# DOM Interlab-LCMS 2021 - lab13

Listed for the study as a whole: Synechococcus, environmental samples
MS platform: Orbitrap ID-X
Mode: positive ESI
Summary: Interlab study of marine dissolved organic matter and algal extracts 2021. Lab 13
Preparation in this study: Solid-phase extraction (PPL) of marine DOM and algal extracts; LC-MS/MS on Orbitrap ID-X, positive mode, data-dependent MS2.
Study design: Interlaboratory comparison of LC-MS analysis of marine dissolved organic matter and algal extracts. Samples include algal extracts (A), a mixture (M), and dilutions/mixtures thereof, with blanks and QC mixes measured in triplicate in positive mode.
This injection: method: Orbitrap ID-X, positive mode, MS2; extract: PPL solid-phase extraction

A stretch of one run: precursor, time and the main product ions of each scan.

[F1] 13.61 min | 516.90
#;Peak m/z;Relative [%]
1;81.15;79
2;95.18;77
3;109.21;61
4;121.22;40
5;125.22;43
6;155.26;40
7;159.26;38
8;173.29;43
9;173.55;50
10;251.45;69
11;265.48;48
12;277.49;83
13;279.51;42
14;283.51;90
15;309.55;100
16;311.57;43
17;375.66;28
18;403.69;33
19;417.75;24
20;435.74;51
21;467.80;42
22;516.85;64

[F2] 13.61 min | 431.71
#;Peak m/z;Relative [%]
1;69.14;73
2;81.15;81
3;83.17;72
4;95.18;82
5;97.20;72
6;109.21;66
7;111.19;49
8;119.13;29
9;121.22;46
10;123.24;48
11;133.23;41
12;143.21;41
13;175.27;42
14;245.47;94
15;263.50;100
16;299.55;38
17;350.62;49
18;354.66;21
19;364.65;16
20;382.68;47
21;431.71;41
22;431.74;18

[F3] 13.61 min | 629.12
#;Peak m/z;Relative [%]
1;87.13;6
2;89.15;95
3;90.15;4
4;130.22;9
5;133.22;92
6;134.22;5
7;177.29;29
8;221.36;6
9;327.53;4
10;371.60;5
11;415.67;100
12;416.67;19
13;629.12;44

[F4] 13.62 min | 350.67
#;Peak m/z;Relative [%]
1;71.16;24
2;85.19;16
3;89.15;100
4;107.18;5
5;130.22;6
6;133.22;27
7;151.25;93
8;152.25;5
9;333.63;32
10;334.64;8

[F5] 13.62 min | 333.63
#;Peak m/z;Relative [%]
1;71.16;33
2;85.19;20
3;89.15;100
4;107.18;5
5;130.22;6
6;133.22;18
7;151.25;44

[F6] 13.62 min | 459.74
#;Peak m/z;Relative [%]
1;71.16;4
2;73.14;7
3;83.17;7
4;89.15;100
5;101.20;5
6;130.22;9
7;142.26;4
8;145.27;57
9;146.27;5
10;173.54;8
11;175.19;39
12;201.23;9
13;263.33;7
14;319.45;69
15;320.45;10
16;459.74;17
17;459.77;8

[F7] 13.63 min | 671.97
#;Peak m/z;Relative [%]
1;87.13;6
2;89.15;90
3;133.22;83
4;173.54;8
5;177.29;25
6;221.36;6
7;415.67;5
8;459.74;100
9;567.86;11
10;611.89;5
11;653.95;5
12;671.97;53
13;672.04;4

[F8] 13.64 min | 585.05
#;Peak m/z;Relative [%]
1;89.15;85
2;130.22;8
3;133.22;78
4;134.22;5
5;173.54;5
6;177.29;23
7;221.36;5
8;283.46;5
9;327.53;5
10;371.60;100
11;372.60;21
12;585.05;28

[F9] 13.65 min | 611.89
#;Peak m/z;Relative [%]
1;173.55;7
2;277.49;2
3;476.73;3
4;491.69;3
5;492.70;3
6;503.74;29
7;504.75;11
8;507.78;4
9;508.79;4
10;535.80;22
11;536.81;7
12;551.81;3
13;552.82;3
14;567.86;24
15;568.86;8
16;579.84;26
17;580.84;10
18;593.86;9
19;594.87;4
20;611.89;100
21;611.95;4
22;612.00;7

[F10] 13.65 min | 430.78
#;Peak m/z;Relative [%]
1;69.14;25
2;81.15;48
3;83.17;30
4;95.18;57
5;97.20;31
6;109.21;59
7;119.13;12
8;123.24;36
9;245.47;40
10;263.50;41
11;271.50;24
12;303.57;22
13;321.60;42
14;331.59;58
15;335.63;53
16;349.62;100
17;353.66;27
18;363.65;24
19;381.68;97
20;382.68;19
21;413.74;17

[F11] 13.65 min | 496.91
#;Peak m/z;Relative [%]
1;89.15;53
2;130.22;5
3;133.22;45
4;177.29;14
5;283.46;100
6;284.46;16
7;496.91;6

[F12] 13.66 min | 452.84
#;Peak m/z;Relative [%]
1;89.15;47
2;133.22;40
3;151.25;5
4;177.29;7
5;239.39;100
6;240.39;9

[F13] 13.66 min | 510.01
#;Peak m/z;Relative [%]
1;87.13;4
2;89.15;6
3;133.22;4
4;253.52;34
5;254.50;100
6;255.50;18
7;271.54;35
8;272.55;6
9;281.57;34
10;282.56;98
11;283.46;6
12;283.56;22
13;299.60;31
14;300.61;9
15;509.85;32
16;509.89;7
17;510.01;58

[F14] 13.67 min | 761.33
#;Peak m/z;Relative [%]
1;87.13;10
2;89.15;84
3;130.22;9
4;131.20;6
5;133.22;100
6;134.22;6
7;173.54;12
8;173.55;9
9;175.27;4
10;177.29;39
11;221.36;9
12;283.45;7
13;309.50;6
14;353.57;4
15;459.74;5
16;503.80;8
17;547.87;100
18;548.88;31
19;726.14;5
20;744.29;5
21;761.33;90

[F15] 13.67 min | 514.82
#;Peak m/z;Relative [%]
1;81.15;7
2;89.15;8
3;95.18;15
4;109.21;13
5;121.22;7
6;135.25;8
7;137.23;19
8;165.25;9
9;169.29;12
10;173.54;15
11;251.45;8
12;275.47;7
13;279.51;8
14;283.51;11
15;307.53;7
16;329.53;7
17;433.76;7
18;447.79;5
19;465.82;6
20;479.85;4
21;514.82;100
22;514.86;6

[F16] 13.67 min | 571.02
#;Peak m/z;Relative [%]
1;81.15;13
2;89.15;100
3;90.15;15
4;109.21;17
5;133.22;83
6;134.22;18
7;146.84;6
8;146.85;6
9;155.26;13
10;177.29;22
11;203.33;17
12;277.49;33
13;291.52;12
14;309.55;41
15;323.58;17
16;371.60;60
17;372.60;64
18;373.60;12
19;491.82;6
20;532.01;27
21;535.89;6
22;554.98;10

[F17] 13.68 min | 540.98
#;Peak m/z;Relative [%]
1;89.15;72
2;130.22;7
3;133.22;78
4;134.22;5
5;177.29;19
6;239.39;4
7;283.46;5
8;327.53;100
9;328.53;22
10;540.98;14

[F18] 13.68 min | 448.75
#;Peak m/z;Relative [%]
1;67.12;19
2;69.14;8
3;81.15;40
4;95.18;43
5;109.21;22
6;121.22;8
7;123.24;17
8;135.25;9
9;137.27;17
10;173.30;13
11;201.31;12
12;243.45;16
13;245.38;9
14;261.48;29
15;293.54;100
16;294.54;21
17;399.65;29
18;400.66;7
19;408.66;5
20;448.75;15
21;448.79;9

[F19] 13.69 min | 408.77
#;Peak m/z;Relative [%]
1;89.15;42
2;133.22;26
3;151.25;5
4;177.29;5
5;195.32;100
6;196.32;8

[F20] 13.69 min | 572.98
#;Peak m/z;Relative [%]
1;81.15;41
2;89.15;61
3;109.21;36
4;121.22;31
5;133.22;60
6;137.23;32
7;155.26;28
8;173.54;40
9;173.55;45
10;197.31;33
11;203.33;36
12;277.49;100
13;278.50;29
14;291.52;48
15;309.55;88
16;373.60;32
17;532.01;68
18;533.02;33
19;572.93;52

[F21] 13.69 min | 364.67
#;Peak m/z;Relative [%]
1;71.16;11
2;73.10;31
3;85.19;8
4;89.15;67
5;107.18;5
6;130.22;4
7;133.22;14
8;151.25;100
9;152.25;6
10;319.60;8
11;333.57;4
12;333.61;6

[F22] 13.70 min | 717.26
#;Peak m/z;Relative [%]
1;87.13;11
2;89.15;100
3;90.15;4
4;130.22;10
5;133.22;88
6;134.22;7
7;173.54;6
8;177.29;27
9;221.36;5
10;283.46;5
11;503.81;61
12;504.81;18
13;717.27;44

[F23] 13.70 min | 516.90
#;Peak m/z;Relative [%]
1;71.16;46
2;81.15;100
3;95.18;98
4;109.21;65
5;158.24;79
6;173.54;80
7;263.50;48
8;277.49;67
9;278.50;81
10;279.51;57
11;280.51;55
12;309.55;56
13;310.55;83
14;311.57;47
15;312.57;63
16;375.63;73
17;483.85;29

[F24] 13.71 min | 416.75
#;Peak m/z;Relative [%]
1;81.15;12
2;95.18;18
3;109.21;13
4;113.17;18
5;173.55;17
6;229.37;13
7;279.54;8
8;307.57;25
9;317.56;42
10;318.57;8
11;335.59;98
12;336.60;19
13;349.62;8
14;353.62;100
15;354.62;22
16;367.65;48
17;368.65;12
18;416.73;8

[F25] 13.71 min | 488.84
#;Peak m/z;Relative [%]
1;81.15;16
2;83.17;16
3;95.18;29
4;107.19;16
5;109.21;18
6;113.21;18
7;121.22;16
8;123.24;19
9;135.25;15
10;165.29;19
11;173.54;38
12;277.49;87
13;278.50;19
14;279.51;18
15;309.55;100
16;310.55;22
17;385.69;10
18;389.69;14
19;421.75;10
20;457.75;9
21;488.82;20
22;488.85;15

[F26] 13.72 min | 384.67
#;Peak m/z;Relative [%]
1;69.14;7
2;89.07;4
3;95.18;8
4;97.20;6
5;106.17;13
6;109.21;7
7;132.21;8
8;173.54;21
9;173.55;8
10;175.07;4
11;200.34;15
12;208.12;4
13;303.53;9
14;321.63;7
15;334.61;11
16;335.59;7
17;338.68;26
18;343.47;39
19;344.48;13
20;384.54;17
21;384.67;100
22;384.71;5

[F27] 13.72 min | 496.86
#;Peak m/z;Relative [%]
1;89.15;57
2;133.22;46
3;177.29;14
4;283.46;100
5;284.46;9
6;496.91;7

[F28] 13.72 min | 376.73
#;Peak m/z;Relative [%]
1;69.14;9
2;85.15;7
3;89.15;41
4;133.22;19
5;135.25;13
6;146.84;3
7;146.85;6
8;146.86;4
9;153.28;7
10;191.30;12
11;195.32;43
12;231.39;11
13;261.44;32
14;298.55;13
15;326.57;27
16;327.57;8
17;345.58;24
18;345.62;8
19;358.63;35
20;376.66;44
21;376.69;5
22;376.73;100

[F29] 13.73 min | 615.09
#;Peak m/z;Relative [%]
1;87.13;6
2;89.15;83
3;109.21;8
4;130.22;9
5;133.22;80
6;134.22;6
7;173.54;12
8;177.29;26
9;198.35;5
10;221.36;4
11;239.40;5
12;306.55;4
13;371.59;4
14;415.67;100
15;416.67;17
16;554.74;9
17;555.74;10
18;598.05;5
19;614.82;4
20;615.09;40

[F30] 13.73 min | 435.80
#;Peak m/z;Relative [%]
1;71.16;8
2;81.15;6
3;87.13;7
4;89.15;63
5;95.18;6
6;109.21;10
7;133.22;43
8;149.17;3
9;151.25;7
10;173.54;9
11;177.29;8
12;184.32;9
13;195.32;23
14;239.39;63
15;240.39;6
16;269.51;10
17;277.53;23
18;408.72;6
19;418.71;8
20;435.71;4
21;435.74;100
22;435.78;7

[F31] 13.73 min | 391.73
#;Peak m/z;Relative [%]
1;89.15;81
2;107.18;5
3;130.22;8
4;133.22;46
5;149.17;4
6;151.25;10
7;173.54;6
8;177.29;8
9;195.32;100
10;196.32;7
11;391.67;4

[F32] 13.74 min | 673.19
#;Peak m/z;Relative [%]
1;87.13;8
2;89.15;99
3;130.22;8
4;133.22;100
5;134.22;6
6;173.54;5
7;177.29;35
8;221.36;6
9;415.67;5
10;459.74;89
11;460.74;23
12;673.19;51

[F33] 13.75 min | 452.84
#;Peak m/z;Relative [%]
1;89.15;100
2;90.15;28
3;91.15;9
4;109.21;11
5;133.22;67
6;134.22;29
7;135.22;14
8;135.25;8
9;173.54;24
10;177.29;10
11;239.39;93
12;240.39;94
13;241.39;89
14;283.46;7
15;309.57;11
16;310.57;14
17;387.67;7
18;387.71;5
19;393.71;8
20;394.71;32
21;395.72;6
22;436.77;17

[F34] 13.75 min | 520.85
#;Peak m/z;Relative [%]
1;81.15;49
2;89.15;31
3;95.18;41
4;109.21;33
5;121.22;38
6;135.25;30
7;146.85;28
8;151.26;30
9;157.24;28
10;171.23;62
11;215.34;39
12;217.41;76
13;235.44;100
14;253.36;29
15;267.50;35
16;299.36;30
17;343.47;41
18;375.57;34
19;471.75;51
20;472.75;49
21;520.85;58
22;520.88;72

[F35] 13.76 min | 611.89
#;Peak m/z;Relative [%]
1;465.69;4
2;480.73;4
3;503.74;11
4;504.75;4
5;535.80;15
6;536.81;6
7;567.86;100
8;568.86;42
9;579.83;5
10;593.86;12
11;594.87;5
12;611.89;97

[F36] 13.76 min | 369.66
#;Peak m/z;Relative [%]
1;69.14;1
2;81.15;1
3;95.18;1
4;95.31;1
5;113.48;1
6;116.35;1
7;134.84;1
8;146.84;1
9;146.85;1
10;146.86;1
11;173.54;1
12;177.27;1
13;198.64;1
14;242.07;1
15;257.43;2
16;273.12;1
17;308.60;1
18;324.65;5
19;369.61;23
20;369.66;100
21;369.75;5
22;369.79;27

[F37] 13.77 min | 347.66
#;Peak m/z;Relative [%]
1;71.16;6
2;83.17;5
3;89.15;95
4;107.18;7
5;107.19;4
6;130.22;10
7;133.22;15
8;151.25;100
9;173.54;11
10;173.55;20
11;347.64;5

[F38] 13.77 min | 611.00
#;Peak m/z;Relative [%]
1;173.54;4
2;173.55;5
3;479.72;4
4;503.74;12
5;535.80;14
6;566.13;5
7;567.86;100
8;579.83;5
9;593.86;9
10;611.00;11

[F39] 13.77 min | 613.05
#;Peak m/z;Relative [%]
1;93.16;6
2;95.18;9
3;107.19;8
4;109.21;10
5;121.22;8
6;146.85;6
7;147.26;7
8;155.26;6
9;173.30;6
10;173.54;8
11;277.49;7
12;283.54;14
13;309.55;6
14;466.69;6
15;504.75;12
16;536.81;10
17;568.86;100
18;569.87;28
19;594.87;9
20;595.88;6
21;612.90;89
22;612.96;7

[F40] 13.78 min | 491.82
#;Peak m/z;Relative [%]
1;81.15;15
2;83.17;13
3;95.18;12
4;109.21;20
5;121.22;17
6;125.22;12
7;133.23;12
8;157.24;18
9;173.54;32
10;173.55;60
11;198.35;16
12;201.31;18
13;224.35;17
14;238.38;22
15;257.43;100
16;258.43;14
17;392.70;24
18;432.74;29
19;433.74;15
20;434.76;10
21;443.72;10
22;452.79;39

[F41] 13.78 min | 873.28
#;Peak m/z;Relative [%]
1;91.15;6
2;92.32;5
3;99.71;6
4;101.71;6
5;105.05;6
6;105.48;7
7;117.70;8
8;129.63;7
9;143.38;9
10;164.38;8
11;173.54;100
12;173.55;13
13;186.92;10
14;206.16;8
15;213.01;8
16;272.54;11
17;355.42;22
18;356.42;20
19;531.56;13
20;585.26;12
21;591.34;10
22;616.11;11

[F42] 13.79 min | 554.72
#;Peak m/z;Relative [%]
1;73.12;8
2;91.15;12
3;114.19;25
4;173.54;4
5;223.28;71
6;224.29;13
7;225.27;22
8;264.35;7
9;285.29;38
10;286.29;10
11;297.38;10
12;299.36;44
13;300.36;11
14;303.32;4
15;322.40;6
16;355.42;100
17;356.42;42
18;359.38;6
19;371.47;83
20;372.47;43
21;373.45;7

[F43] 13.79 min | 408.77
#;Peak m/z;Relative [%]
1;71.16;5
2;85.19;6
3;89.15;60
4;90.15;13
5;107.18;5
6;133.22;33
7;134.22;13
8;151.25;6
9;173.54;6
10;177.29;5
11;195.32;100
12;196.32;53
13;197.32;5
14;199.31;11
15;237.36;5
16;265.42;4
17;391.69;17
18;392.73;7

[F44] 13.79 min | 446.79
#;Peak m/z;Relative [%]
1;83.17;11
2;97.20;29
3;107.19;15
4;121.22;12
5;125.22;45
6;135.21;13
7;153.24;14
8;157.28;12
9;177.34;12
10;185.30;19
11;189.30;12
12;203.33;100
13;217.36;18
14;259.45;14
15;273.48;37
16;305.55;12
17;369.67;7
18;379.70;5
19;415.72;28
20;416.72;7
21;429.75;11
22;446.77;4

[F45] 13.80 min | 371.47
#;Peak m/z;Relative [%]
1;73.12;21
2;91.15;51
3;99.04;6
4;114.19;89
5;121.22;6
6;160.02;5
7;173.54;9
8;173.55;29
9;214.56;5
10;269.24;12
11;285.29;100
12;286.29;22
13;299.36;10
14;303.32;11
15;304.32;5
16;305.89;5
17;308.33;6
18;355.42;71
19;356.42;29
20;371.62;9
21;371.64;15
22;371.67;16

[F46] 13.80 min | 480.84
#;Peak m/z;Relative [%]
1;87.13;17
2;89.15;18
3;95.18;11
4;109.21;13
5;121.22;8
6;133.22;8
7;156.26;9
8;173.54;21
9;195.29;47
10;239.39;21
11;240.43;25
12;283.46;8
13;290.57;8
14;350.65;47
15;431.74;8
16;434.79;100
17;435.80;37
18;462.82;27
19;463.82;10
20;480.81;19
21;480.85;37
22;480.90;16

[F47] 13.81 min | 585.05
#;Peak m/z;Relative [%]
1;89.15;90
2;130.22;9
3;133.22;81
4;134.22;5
5;177.29;24
6;221.36;5
7;283.46;6
8;327.53;5
9;371.60;100
10;372.60;22
11;585.05;31

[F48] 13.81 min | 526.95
#;Peak m/z;Relative [%]
1;81.15;10
2;89.15;100
3;109.21;16
4;133.22;37
5;133.23;10
6;145.27;37
7;151.26;16
8;173.54;12
9;187.32;14
10;200.24;14
11;202.25;5
12;275.47;21
13;291.52;12
14;293.50;19
15;307.53;44
16;325.56;12
17;327.53;30
18;328.53;22

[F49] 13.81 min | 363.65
#;Peak m/z;Relative [%]
1;71.16;4
2;89.15;63
3;95.18;5
4;133.22;15
5;133.23;5
6;151.25;100
7;191.33;7
8;195.32;6
9;303.57;24
10;304.57;4
11;331.59;100
12;332.60;22
13;363.65;13

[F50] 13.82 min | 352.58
#;Peak m/z;Relative [%]
1;67.12;5
2;68.38;6
3;86.14;6
4;89.15;23
5;95.18;7
6;127.26;5
7;133.22;11
8;140.16;6
9;151.20;6
10;151.25;12
11;173.55;18
12;195.32;16
13;292.50;49
14;295.70;6
15;310.52;10
16;335.61;8
17;338.55;78
18;339.55;12
19;352.58;100

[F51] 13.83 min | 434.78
#;Peak m/z;Relative [%]
1;71.16;14
2;81.15;12
3;83.17;11
4;89.15;100
5;95.18;17
6;123.24;12
7;133.22;69
8;173.54;40
9;173.55;16
10;177.29;11
11;179.22;7
12;195.32;15
13;201.31;46
14;215.34;88
15;231.35;29
16;239.39;68
17;245.38;20
18;250.90;8
19;384.67;8
20;403.69;13
21;434.73;9
22;434.76;32

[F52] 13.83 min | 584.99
#;Peak m/z;Relative [%]
1;87.13;4
2;89.15;100
3;133.22;81
4;134.22;6
5;177.29;26
6;221.36;5
7;327.53;5
8;371.60;100
9;372.60;21
10;585.05;26

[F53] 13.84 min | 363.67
#;Peak m/z;Relative [%]
1;89.15;60
2;133.22;11
3;151.25;100
4;173.54;5
5;191.33;4
6;303.57;14
7;331.59;63
8;332.60;17
9;363.65;7

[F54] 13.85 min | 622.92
#;Peak m/z;Relative [%]
1;476.72;7
2;563.85;100
3;564.85;38
4;622.92;77

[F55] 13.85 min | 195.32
#;Peak m/z;Relative [%]
1;67.49;4
2;89.15;100
3;102.96;4
4;107.18;4
5;114.08;6
6;130.22;8
7;133.22;25
8;136.18;7
9;154.28;11
10;170.69;5
11;173.54;22
12;173.55;15
13;195.32;23
14;195.34;5

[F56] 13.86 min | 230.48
#;Peak m/z;Relative [%]
1;57.13;6
2;58.12;63
3;62.12;7
4;75.30;4
5;101.13;5
6;106.55;6
7;127.71;5
8;131.16;5
9;136.46;5
10;144.83;5
11;154.90;5
12;173.54;13
13;173.55;36
14;179.99;6
15;212.45;9
16;230.48;100

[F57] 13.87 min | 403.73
#;Peak m/z;Relative [%]
1;105.14;7
2;147.24;16
3;148.22;100
4;149.23;6
5;165.27;48
6;166.27;4
7;281.57;29
8;282.56;11
9;282.58;5
10;403.73;27

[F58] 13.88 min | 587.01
#;Peak m/z;Relative [%]
1;81.11;12
2;109.21;7
3;123.17;8
4;137.23;9
5;155.22;100
6;156.23;9
7;179.28;10
8;203.33;15
9;211.34;84
10;212.35;12
11;229.37;11
12;277.49;28
13;291.52;15
14;309.55;42
15;310.55;11
16;323.58;29
17;324.58;6
18;351.60;10

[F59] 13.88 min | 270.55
#;Peak m/z;Relative [%]
1;57.13;4
2;58.12;6
3;59.03;3
4;71.16;3
5;76.97;2
6;102.19;5
7;109.96;3
8;111.61;3
9;158.31;3
10;159.32;3
11;173.53;7
12;173.54;24
13;173.55;7
14;178.23;3
15;225.35;4
16;229.31;4
17;230.48;14
18;253.37;4
19;270.55;100
20;270.58;49

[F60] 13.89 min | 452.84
#;Peak m/z;Relative [%]
1;89.15;46
2;130.22;5
3;133.22;42
4;151.25;5
5;177.29;7
6;239.39;100
7;240.39;9
8;392.70;4
9;435.80;5
